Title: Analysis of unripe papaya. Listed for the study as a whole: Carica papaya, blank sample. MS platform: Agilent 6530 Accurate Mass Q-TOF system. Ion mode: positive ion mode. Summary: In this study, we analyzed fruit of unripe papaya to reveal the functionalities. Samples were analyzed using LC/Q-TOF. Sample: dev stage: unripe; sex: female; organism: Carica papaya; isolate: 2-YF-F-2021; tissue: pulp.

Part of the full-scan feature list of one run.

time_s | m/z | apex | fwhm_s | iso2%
2463 | 777.200 | 1.4e3 | 4 | -
2464 | 748.524 | 1.4e3 | 7 | -
2464 | 581.381 | 1.4e3 | 3 | -
2465 | 226.179 | 1.5e3 | 7 | -
2466 | 762.849 | 1.5e3 | 3 | -
2466 | 130.050 | 1.5e3 | 4 | -
2466 | 368.422 | 4.3e3 | 17 | -
2466 | 516.423 | 1.5e3 | 4 | -
2466 | 762.525 | 1.4e3 | 10 | -
2467 | 672.516 | 1.8e3 | 5 | -
2467 | 130.052 | 1.5e3 | 3 | -
2467 | 163.076 | 3.3e3 | 3 | -
2467 | 763.199 | 1.4e3 | 7 | -
2468 | 539.166 | 2.0e3 | 2 | -
2468 | 539.159 | 1.7e3 | 6 | -
2468 | 675.678 | 4.0e3 | 2 | -
2468 | 488.392 | 2.1e3 | 15 | -
2469 | 675.671 | 4.7e3 | 9 | -
2469 | 777.202 | 1.4e3 | 13 | -
2470 | 676.676 | 2.7e3 | 8 | -
2470 | 420.317 | 2.4e3 | 12 | -
2470 | 516.419 | 2.2e3 | 3 | -
2471 | 698.583 | 1.5e3 | 4 | -
2471 | 226.179 | 1.6e3 | 18 | -
2472 | 777.530 | 1.7e3 | 4 | -
2472 | 182.188 | 1.4e3 | 13 | -
2472 | 458.418 | 1.9e3 | 2 | -
2472 | 228.194 | 3.2e3 | 34 | -
2474 | 422.325 | 1.5e3 | 9 | -
2474 | 172.099 | 2.0e3 | 2 | -
2475 | 569.455 | 2.2e3 | 27 | -
2475 | 698.582 | 1.6e3 | 18 | -
2476 | 777.541 | 1.9e3 | 13 | -
2476 | 485.421 | 1.6e3 | 2 | -
2477 | 458.416 | 2.0e3 | 21 | -
2477 | 114.090 | 1.7e3 | 6 | -
2477 | 712.596 | 1.5e3 | 9 | -
2478 | 762.520 | 1.5e3 | 4 | -
2478 | 422.321 | 1.4e3 | 3 | -
2483 | 740.519 | 2.3e3 | 9 | -
2483 | 449.337 | 1.7e3 | 4 | -
2483 | 762.854 | 1.6e3 | 20 | -
2484 | 776.568 | 1.5e3 | 23 | -
2485 | 775.561 | 2.6e3 | 23 | -
2485 | 740.518 | 3.0e3 | 7 | -
2485 | 112.086 | 1.7e3 | 22 | -
2485 | 171.147 | 2.2e3 | 91 | -
2486 | 902.567 | 1.5e3 | 2 | -
2486 | 800.572 | 1.5e3 | 23 | -
2487 | 530.437 | 3.6e3 | 25 | -
2489 | 449.340 | 1.4e3 | 8 | -
2490 | 172.096 | 2.1e3 | 40 | -
2491 | 774.558 | 4.6e3 | 23 | -
2491 | 449.345 | 1.4e3 | 14 | -
2491 | 521.378 | 1.6e3 | 6 | -
2491 | 902.572 | 1.6e3 | 5 | -
2491 | 740.522 | 2.2e3 | 2 | -
2491 | 130.050 | 1.9e3 | 22 | -
2492 | 900.552 | 1.5e3 | 9 | -
2492 | 447.345 | 1.5e3 | 10 | -
2493 | 740.516 | 1.5e3 | 4 | -
2493 | 230.245 | 1.4e3 | 10 | -
2494 | 517.425 | 3.3e3 | 24 | -
2494 | 904.583 | 2.1e3 | 22 | -
2494 | 902.567 | 1.9e3 | 14 | -
2497 | 537.352 | 3.2e3 | 29 | -
2498 | 573.482 | 1.4e3 | 6 | -
2499 | 521.378 | 2.1e3 | 24 | -
2501 | 118.086 | 4.2e3 | 46 | -
2501 | 279.156 | 1.6e3 | 7 | -
2502 | 368.423 | 1.7e3 | 6 | -
2502 | 228.192 | 1.8e3 | 2 | -
2502 | 538.356 | 1.5e3 | 18 | -
2507 | 261.108 | 3.3e3 | 15 | -
2507 | 228.194 | 1.8e3 | 12 | -
2511 | 368.421 | 1.6e3 | 6 | -
2511 | 182.188 | 1.6e3 | 7 | -
2511 | 261.108 | 3.4e3 | 2 | -
2512 | 261.113 | 2.8e3 | 1 | -
2513 | 368.422 | 1.4e3 | 11 | -
2514 | 141.113 | 2.5e3 | 15 | -
2514 | 230.246 | 1.5e3 | 16 | -
2515 | 774.561 | 1.8e3 | 1 | -
2517 | 774.556 | 1.7e3 | 2 | -
2517 | 419.312 | 2.1e3 | 12 | -
2520 | 230.245 | 1.4e3 | 8 | -
2521 | 261.108 | 3.2e3 | 30 | -
2524 | 228.194 | 1.7e3 | 14 | -
2526 | 163.074 | 4.0e3 | 98 | -
2526 | 163.131 | 4.1e3 | 101 | -
2526 | 239.127 | 4.0e3 | 154 | -
2531 | 130.050 | 1.4e3 | 13 | -
2533 | 172.097 | 2.5e3 | 17 | -
2537 | 114.090 | 1.6e3 | 37 | -
2541 | 107.070 | 1.6e3 | 10 | -
2541 | 172.096 | 1.6e3 | 6 | -
2543 | 130.049 | 1.5e3 | 12 | -
2552 | 172.096 | 1.5e3 | 13 | -
2554 | 282.026 | 1.4e3 | 4 | -
2555 | 169.052 | 1.8e3 | 23 | -
2555 | 282.029 | 2.0e3 | 6 | -
2557 | 296.941 | 2.4e3 | 13 | -
2557 | 68.982 | 1.8e3 | 16 | -
2557 | 265.013 | 4.1e3 | 16 | -
2557 | 153.033 | 2.7e3 | 22 | -
2558 | 225.987 | 4.5e3 | 18 | -
2558 | 224.989 | 4.1e3 | 19 | -
2558 | 152.036 | 3.2e3 | 24 | -
2558 | 183.962 | 2.1e3 | 7 | -
2558 | 185.065 | 1.9e3 | 8 | -
2558 | 111.010 | 5.3e3 | 24 | -
2558 | 170.048 | 1.6e3 | 9 | -
2558 | 266.013 | 1.4e3 | 5 | -
2559 | 66.019 | 2.3e3 | 18 | -
2559 | 282.027 | 1.7e3 | 2 | -
2559 | 183.963 | 2.2e3 | 6 | -
2560 | 144.981 | 2.0e3 | 36 | -
2560 | 241.002 | 3.0e3 | 19 | -
2560 | 337.966 | 2.0e3 | 11 | -
2561 | 129.022 | 2.5e3 | 21 | -
2561 | 184.971 | 2.2e3 | 3 | -
2561 | 266.016 | 1.6e3 | 14 | -
2561 | 128.024 | 3.2e3 | 22 | -
2563 | 185.066 | 2.0e3 | 5 | -
2567 | 312.920 | 1.7e3 | 13 | -
2568 | 184.982 | 2.4e3 | 3 | -
2568 | 118.089 | 1.5e3 | 3 | -
2568 | 184.979 | 2.5e3 | 2 | -
2569 | 256.980 | 1.6e3 | 27 | -
2569 | 214.917 | 2.6e3 | 5 | -
2570 | 257.945 | 1.4e3 | 4 | -
2570 | 118.086 | 1.7e3 | 5 | -
2570 | 185.066 | 1.7e3 | 4 | -
2571 | 184.985 | 3.0e3 | 3 | -
2571 | 257.940 | 1.6e3 | 2 | -
2573 | 129.024 | 1.5e3 | 2 | -
2573 | 214.916 | 3.7e3 | 27 | -
2574 | 198.939 | 5.3e3 | 20 | -
2574 | 182.964 | 3.2e3 | 29 | -
2574 | 99.969 | 2.3e3 | 29 | -
2574 | 312.918 | 1.5e3 | 5 | -
2574 | 129.021 | 1.4e3 | 2 | -
2574 | 143.958 | 2.8e3 | 30 | -
2574 | 184.982 | 2.6e3 | 7 | -
2574 | 168.049 | 4.4e3 | 39 | -
2574 | 153.033 | 1.6e3 | 17 | -
2575 | 261.109 | 1.5e3 | 13 | -
2577 | 239.965 | 3.8e3 | 31 | -
2577 | 118.086 | 2.1e3 | 9 | -
2577 | 257.942 | 1.7e3 | 5 | -
2578 | 141.961 | 1.8e3 | 3 | -
2579 | 255.938 | 1.5e3 | 8 | -
2581 | 184.982 | 2.3e3 | 15 | -
2581 | 261.110 | 1.4e3 | 2 | -
2584 | 146.981 | 1.6e3 | 5 | -
2586 | 140.960 | 2.1e3 | 30 | -
2592 | 143.958 | 1.7e3 | 13 | -
2594 | 255.938 | 1.7e3 | 9 | -
2606 | 143.956 | 1.4e3 | 2 | -
2610 | 182.969 | 2.2e3 | 4 | -
2610 | 146.980 | 2.4e3 | 60 | -
2611 | 255.937 | 1.9e3 | 10 | -
2612 | 182.974 | 1.9e3 | 2 | -
2613 | 239.966 | 1.6e3 | 3 | -
2615 | 182.971 | 2.0e3 | 3 | -
2615 | 239.965 | 1.4e3 | 20 | -
2619 | 214.913 | 1.9e3 | 27 | -
2620 | 182.971 | 1.9e3 | 4 | -
2623 | 163.074 | 2.0e3 | 29 | -
2624 | 239.126 | 1.7e3 | 2 | -
2625 | 105.955 | 3.1e3 | 71 | -
2625 | 255.937 | 2.1e3 | 17 | -
2626 | 239.129 | 1.5e3 | 7 | -
2629 | 151.949 | 2.4e3 | 26 | -
2631 | 111.010 | 2.2e3 | 30 | -
2632 | 153.948 | 1.9e3 | 29 | -
2634 | 149.952 | 3.8e3 | 90 | -
2635 | 182.973 | 2.2e3 | 19 | -
2636 | 255.938 | 2.4e3 | 13 | -
2639 | 122.964 | 1.7e3 | 26 | -
2641 | 118.087 | 1.4e3 | 9 | -
2641 | 198.942 | 2.0e3 | 4 | -
2642 | 255.942 | 2.0e3 | 2 | -
2642 | 214.916 | 1.7e3 | 2 | -
2644 | 182.973 | 2.1e3 | 5 | -
2644 | 128.023 | 1.5e3 | 41 | -
2645 | 158.970 | 2.3e3 | 34 | -
2645 | 153.949 | 1.6e3 | 18 | -
2646 | 239.967 | 1.6e3 | 11 | -
2648 | 198.938 | 1.6e3 | 14 | -
2648 | 230.887 | 1.6e3 | 8 | -
2651 | 239.128 | 1.5e3 | 9 | -
2651 | 152.036 | 1.5e3 | 33 | -
2653 | 158.970 | 2.3e3 | 5 | -
2654 | 239.966 | 1.5e3 | 10 | -
2655 | 153.950 | 1.4e3 | 9 | -
2658 | 163.130 | 2.4e3 | 14 | -
2658 | 230.887 | 1.4e3 | 4 | -
2659 | 121.051 | 1.4e3 | 2 | -
2660 | 152.038 | 1.7e3 | 4 | -
